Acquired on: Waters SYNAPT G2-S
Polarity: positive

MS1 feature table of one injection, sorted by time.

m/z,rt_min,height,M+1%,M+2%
477.263,3.55,2.2e2,-,-
147.010,3.56,3.6e2,-,-
139.125,3.56,1.9e2,-,-
448.253,3.57,2.2e2,-,-
140.002,3.58,3.6e2,-,-
345.284,3.58,2.1e2,-,-
194.117,3.59,2.0e2,-,-
229.055,3.60,2.6e2,-,-
175.626,3.60,4.1e2,19,-
446.270,3.60,3.0e2,-,-
158.997,3.61,3.8e2,-,-
331.213,3.61,2.8e2,-,-
291.136,3.61,4.0e2,-,-
492.282,3.61,2.6e2,-,-
171.113,3.62,2.8e2,-,-
147.012,3.63,4.1e2,-,-
463.246,3.63,1.9e2,-,-
244.642,3.63,1.9e2,-,-
171.149,3.64,4.0e2,-,-
345.285,3.64,2.0e2,-,-
175.627,3.65,4.1e2,-,-
111.092,3.65,2.6e2,-,-
448.260,3.66,2.3e2,-,-
348.071,3.66,2.9e2,-,-
345.279,3.66,2.7e2,-,-
308.709,3.66,2.2e2,-,-
158.997,3.67,3.7e2,-,-
279.095,3.67,2.1e2,-,-
558.322,3.68,2.0e2,-,-
365.210,3.68,2.3e2,-,-
171.149,3.69,3.0e2,-,-
176.126,3.69,2.0e2,-,-
205.663,3.69,2.3e2,-,-
514.296,3.70,2.0e2,-,-
171.113,3.70,2.1e2,-,-
150.113,3.71,2.1e2,-,-
331.214,3.72,3.6e2,-,-
244.644,3.72,3.1e2,-,-
104.072,3.72,2.0e2,-,-
492.284,3.72,2.5e2,-,-
170.128,3.72,2.4e2,-,-
477.262,3.75,2.2e2,-,-
268.101,3.76,2.9e2,-,-
194.116,3.78,2.4e2,-,-
150.113,3.78,2.2e2,-,-
448.260,3.79,2.5e2,-,-
158.012,3.79,3.2e2,-,-
129.102,3.79,1.9e2,-,-
432.205,3.80,2.2e2,-,-
492.282,3.80,3.8e2,-,-
348.069,3.80,2.0e2,-,-
513.311,3.81,2.0e2,-,-
171.113,3.82,2.7e2,-,-
136.061,3.82,1.9e2,-,-
387.195,3.82,2.0e2,-,-
170.129,3.83,2.9e2,-,-
448.257,3.83,2.7e2,-,-
158.997,3.84,3.4e2,-,-
194.118,3.84,2.0e2,-,-
140.002,3.85,2.8e2,-,-
217.130,3.85,2.3e2,-,-
331.715,3.85,2.1e2,-,-
136.062,3.85,2.1e2,-,-
331.711,3.86,2.8e2,-,-
448.253,3.87,3.5e2,-,-
158.012,3.87,2.0e2,-,-
205.162,3.87,4.5e2,-,-
296.089,3.88,2.2e2,-,-
388.179,3.88,2.3e2,-,-
558.319,3.88,2.2e2,-,-
150.113,3.88,2.1e2,-,-
447.271,3.89,2.0e2,-,-
175.627,3.89,2.5e2,-,-
274.180,3.89,2.9e2,-,-
244.643,3.90,2.0e2,-,-
345.282,3.90,3.6e2,-,-
463.248,3.90,3.0e2,-,-
477.259,3.91,2.0e2,-,-
421.232,3.91,2.0e2,-,-
205.164,3.91,3.7e2,-,-
463.244,3.91,2.2e2,-,-
331.213,3.92,3.2e2,-,-
136.062,3.92,2.2e2,-,-
194.117,3.92,1.9e2,-,-
274.178,3.92,3.4e2,-,-
388.177,3.92,2.4e2,-,-
308.706,3.92,2.2e2,-,-
325.156,3.93,2.1e2,-,-
345.285,3.94,2.7e2,-,-
140.002,3.98,3.6e2,-,-
448.251,3.98,3.5e2,-,-
111.092,3.98,2.9e2,-,-
331.215,3.99,2.6e2,-,-
150.112,3.99,2.0e2,-,-
199.180,3.99,2.2e2,-,-
147.012,3.99,3.7e2,-,-
331.210,4.01,2.6e2,-,-
170.128,4.01,2.5e2,-,-
175.627,4.01,2.8e2,-,-
446.270,4.01,4.3e2,-,-
448.252,4.02,3.2e2,-,-
345.285,4.02,2.4e2,-,-
492.278,4.03,2.9e2,-,-
331.712,4.03,2.4e2,-,-
129.102,4.03,2.2e2,-,-
346.284,4.04,2.0e2,-,-
147.012,4.04,2.8e2,-,-
274.179,4.05,2.5e2,-,-
199.181,4.05,2.0e2,-,-
171.149,4.05,3.6e2,-,-
477.265,4.05,2.2e2,-,-
136.062,4.06,2.2e2,-,-
147.010,4.07,3.7e2,-,-
331.213,4.07,3.6e2,-,-
170.130,4.07,2.7e2,-,-
492.279,4.08,2.4e2,-,-
298.108,4.08,2.1e2,-,-
279.092,4.08,2.0e2,-,-
158.997,4.08,3.7e2,-,-
448.253,4.08,2.4e2,-,-
244.641,4.08,3.2e2,-,-
171.113,4.08,2.7e2,-,-
331.715,4.08,2.5e2,-,-
171.146,4.10,2.0e2,-,-
176.126,4.10,2.1e2,-,-
345.281,4.10,3.6e2,-,-
338.160,4.11,1.9e2,-,-
477.256,4.11,2.4e2,-,-
448.254,4.12,2.9e2,-,-
136.061,4.12,2.2e2,-,-
345.286,4.14,1.9e2,-,-
331.213,4.14,3.7e2,-,-
477.259,4.14,3.0e2,-,-
422.239,4.14,2.2e2,-,-
171.149,4.15,3.2e2,-,-
140.001,4.15,3.8e2,-,-
448.251,4.16,3.2e2,-,-
268.104,4.19,2.5e2,-,-
140.003,4.19,4.1e2,-,-
291.141,4.20,3.4e2,-,-
446.270,4.21,3.7e2,-,-
170.129,4.21,2.4e2,-,-
492.278,4.22,3.2e2,-,-
345.282,4.22,3.5e2,-,-
279.092,4.23,2.8e2,-,-
298.102,4.23,2.2e2,-,-
171.112,4.23,2.1e2,-,-
558.322,4.24,2.0e2,-,-
477.258,4.24,2.5e2,-,-
492.283,4.25,2.4e2,-,-
448.252,4.26,3.1e2,-,-
634.316,4.26,1.9e2,44,-
274.179,4.26,2.9e2,-,-
111.092,4.26,2.8e2,-,-
170.128,4.26,2.3e2,-,-
308.708,4.27,2.5e2,-,-
331.212,4.27,3.2e2,-,-
140.002,4.28,2.6e2,-,-
150.112,4.29,3.1e2,-,-
171.113,4.29,2.4e2,-,-
176.127,4.29,2.4e2,-,-
331.216,4.30,2.7e2,-,-
421.236,4.30,2.7e2,-,-
298.108,4.30,1.9e2,-,-
279.094,4.31,2.6e2,-,-
634.311,4.31,1.9e2,62,-
158.996,4.32,3.2e2,-,-
345.285,4.32,3.2e2,-,-
171.114,4.32,2.2e2,-,-
446.271,4.33,3.3e2,-,-
448.261,4.33,2.0e2,-,-
308.706,4.34,2.6e2,-,-
477.260,4.34,2.6e2,-,-
205.662,4.35,3.2e2,-,-
268.103,4.35,2.3e2,-,-
171.147,4.35,2.2e2,-,-
447.258,4.36,3.5e2,-,-
111.092,4.36,3.4e2,-,-
194.117,4.37,2.2e2,-,-
513.308,4.37,1.9e2,-,-
298.112,4.37,1.9e2,-,-
345.282,4.37,3.4e2,-,-
205.160,4.38,2.4e2,-,-
189.057,4.41,3.7e2,-,-
492.283,4.41,2.6e2,-,-
448.254,4.42,2.7e2,39,-
279.094,4.42,2.8e2,-,-
402.729,4.43,2.3e2,-,-
171.149,4.44,3.2e2,-,-
447.270,4.44,2.8e2,-,-
331.209,4.44,2.0e2,-,-
274.180,4.45,2.0e2,-,-
111.092,4.45,3.6e2,-,-
244.640,4.46,2.0e2,-,-
158.996,4.48,2.5e2,-,-
274.178,4.49,2.3e2,-,-
463.242,4.49,1.9e2,-,-
175.626,4.49,3.3e2,-,-
125.107,4.49,2.1e2,-,-
176.127,4.51,1.9e2,-,-
140.002,4.52,2.7e2,-,-
446.266,4.52,3.8e2,-,-
448.257,4.52,2.9e2,-,-
150.113,4.53,1.9e2,-,-
140.003,4.54,3.2e2,-,-
477.262,4.54,2.3e2,39,-
244.643,4.54,2.1e2,-,-
124.040,4.55,2.2e2,-,-
171.113,4.56,3.2e2,-,-
492.278,4.56,2.9e2,-,-
448.252,4.57,2.8e2,-,-
176.126,4.57,2.0e2,-,-
205.162,4.58,3.3e2,-,-
136.076,4.58,2.0e2,-,-
345.282,4.58,3.2e2,-,-
111.092,4.59,3.3e2,-,-
171.151,4.59,2.5e2,-,-
104.071,4.59,2.2e2,-,-
189.059,4.63,2.0e2,-,-
175.625,4.63,3.8e2,-,-
274.179,4.63,2.1e2,-,-
171.148,4.63,3.8e2,-,-
279.091,4.63,2.8e2,-,-
477.261,4.63,2.1e2,-,-
150.113,4.64,2.2e2,-,-
345.284,4.65,2.9e2,-,-
176.127,4.65,1.9e2,-,-
491.284,4.65,2.9e2,-,-
447.268,4.65,2.4e2,-,-
205.160,4.66,2.3e2,-,-
194.117,4.67,1.9e2,-,-
175.626,4.67,4.0e2,-,-
448.255,4.68,2.6e2,38,-
447.270,4.68,2.0e2,-,-
170.130,4.69,3.0e2,-,-
421.232,4.69,2.4e2,-,-
558.318,4.69,2.0e2,-,-
205.664,4.69,2.2e2,-,-
331.212,4.71,3.2e2,-,-
274.180,4.72,2.9e2,-,-
447.272,4.72,2.2e2,-,-
194.116,4.73,1.9e2,-,-
59.061,4.73,2.2e2,-,-
463.247,4.73,2.0e2,-,-
291.137,4.75,4.4e2,-,-
104.071,4.75,2.0e2,-,-
325.210,4.76,2.2e2,-,-
274.179,4.77,2.2e2,-,-
503.276,4.77,2.0e2,-,-
175.626,4.78,4.1e2,-,-
492.282,4.78,2.3e2,-,-
170.129,4.78,3.1e2,-,-
447.269,4.80,2.8e2,-,-
388.180,4.80,2.2e2,-,-
244.642,4.81,2.8e2,-,-
171.113,4.81,2.4e2,-,-
205.161,4.84,3.8e2,-,-
421.233,4.84,2.4e2,31,-
171.149,4.84,3.0e2,-,-
274.181,4.84,2.4e2,-,-
448.255,4.84,2.3e2,-,-
331.215,4.85,3.3e2,39,-
194.117,4.85,3.2e2,-,-
492.283,4.86,3.2e2,-,-
129.102,4.86,2.3e2,-,-
136.062,4.86,2.4e2,-,-
268.177,4.86,3.0e2,-,-
477.261,4.86,2.4e2,-,-
279.092,4.87,2.0e2,-,-
421.232,4.88,2.0e2,-,-
205.162,4.88,4.5e2,-,-
140.002,4.88,3.2e2,-,-
274.179,4.89,2.6e2,-,-
268.103,4.89,2.2e2,-,-
331.213,4.89,3.4e2,-,-
171.113,4.90,2.5e2,-,-
158.996,4.90,3.4e2,-,-
448.255,4.91,4.1e2,-,-
150.113,4.91,2.7e2,-,-
194.116,4.92,2.2e2,-,-
503.276,4.92,1.9e2,-,-
175.626,4.92,3.9e2,-,-
492.277,4.92,3.0e2,-,-
170.129,4.92,3.0e2,-,-
331.214,4.93,3.2e2,-,-
274.181,4.93,2.4e2,-,-
171.149,4.93,2.6e2,-,-
365.209,4.93,2.0e2,-,-
244.643,4.94,2.1e2,-,-
205.664,4.94,2.0e2,-,-
111.091,4.95,2.9e2,-,-
325.210,4.95,2.0e2,-,-
447.268,4.96,2.9e2,-,-
194.118,4.96,2.7e2,-,-
448.253,4.96,2.9e2,-,-
421.236,4.96,2.7e2,-,-
333.146,4.96,2.0e2,-,-
150.113,4.97,2.7e2,-,-
171.113,4.98,2.8e2,-,-
345.282,4.98,4.2e2,-,-
274.178,4.98,2.5e2,-,-
331.214,4.99,3.5e2,-,-
104.071,5.00,2.3e2,-,-
111.091,5.00,2.8e2,-,-
171.148,5.00,3.9e2,-,-
448.257,5.01,2.7e2,-,-
261.126,5.01,2.3e2,-,-
158.996,5.01,2.9e2,-,-
308.709,5.01,2.2e2,-,-
503.289,5.01,2.1e2,-,-
140.002,5.02,3.5e2,-,-
477.262,5.02,2.1e2,-,-
244.642,5.02,3.2e2,-,-
446.263,5.02,4.0e2,-,-
170.128,5.03,2.9e2,-,-
274.181,5.03,2.6e2,-,-
158.014,5.03,2.2e2,-,-
634.321,5.03,2.0e2,-,-
365.207,5.03,2.4e2,-,-
274.178,5.06,2.0e2,-,-
175.625,5.07,4.0e2,-,-
170.131,5.07,1.9e2,-,-
492.278,5.07,3.2e2,-,-
432.201,5.08,3.1e2,-,-
279.092,5.08,1.9e2,-,-
205.162,5.08,4.4e2,-,-
140.003,5.08,2.5e2,-,-
136.062,5.09,2.4e2,-,-
421.235,5.09,2.0e2,-,-
446.264,5.09,3.8e2,-,-
274.180,5.09,2.4e2,-,-
492.283,5.09,2.3e2,-,-
359.103,5.09,2.2e2,-,-
177.127,5.10,1.9e2,-,-
176.128,5.10,2.0e2,-,-
111.092,5.11,4.3e2,-,-
261.126,5.11,2.0e2,-,-
345.281,5.11,3.8e2,-,-
244.642,5.11,4.2e2,-,-
205.162,5.11,3.5e2,31,-
477.261,5.11,3.2e2,-,-
448.250,5.11,3.2e2,-,-
558.320,5.11,2.4e2,-,-
477.256,5.12,2.1e2,-,-
189.057,5.12,2.0e2,-,-
194.117,5.12,2.1e2,-,-
147.011,5.13,4.3e2,-,-
296.093,5.13,2.2e2,-,-
331.214,5.14,3.7e2,-,-
388.178,5.14,2.2e2,-,-
171.112,5.15,3.2e2,-,-
447.269,5.15,2.5e2,-,-
140.002,5.16,2.4e2,-,-
170.127,5.17,3.1e2,-,-
171.113,5.18,2.3e2,-,-
345.284,5.18,2.0e2,-,-
140.002,5.19,3.2e2,-,-
331.214,5.19,2.8e2,-,-
279.093,5.19,2.0e2,-,-
361.182,5.19,2.0e2,-,-
308.710,5.19,1.9e2,-,-
503.278,5.20,2.5e2,-,-
477.260,5.20,2.0e2,-,-
158.996,5.21,3.4e2,-,-
325.211,5.21,2.0e2,-,-
244.642,5.22,3.3e2,-,-
331.214,5.22,4.4e2,-,-
345.281,5.22,3.1e2,-,-
492.282,5.22,3.0e2,-,-
421.235,5.22,2.2e2,-,-
558.319,5.23,1.9e2,-,-
230.051,5.23,1.9e2,-,-
365.208,5.24,2.0e2,-,-
170.129,5.24,2.2e2,-,-
477.264,5.25,2.3e2,-,-
171.113,5.28,2.8e2,-,-
345.283,5.29,2.5e2,-,-
158.013,5.29,2.1e2,-,-
448.253,5.30,3.6e2,-,-
359.102,5.30,2.5e2,-,-
268.103,5.30,2.7e2,-,-
170.129,5.31,2.5e2,-,-
176.128,5.31,2.2e2,-,-
308.709,5.31,3.3e2,-,-
325.210,5.31,2.6e2,-,-
189.057,5.32,2.8e2,-,-
331.213,5.32,3.0e2,-,-
345.279,5.33,2.8e2,-,-
199.180,5.33,2.1e2,-,-
634.316,5.33,2.8e2,-,-
149.024,5.34,2.3e2,-,-
136.062,5.34,3.0e2,-,-
158.996,5.34,2.7e2,-,-
345.284,5.35,3.5e2,-,-
308.708,5.36,2.8e2,-,-
59.062,5.36,2.0e2,-,-
421.239,5.37,2.2e2,-,-
345.280,5.37,3.2e2,-,-
111.092,5.37,3.0e2,-,-
388.177,5.37,2.0e2,-,-
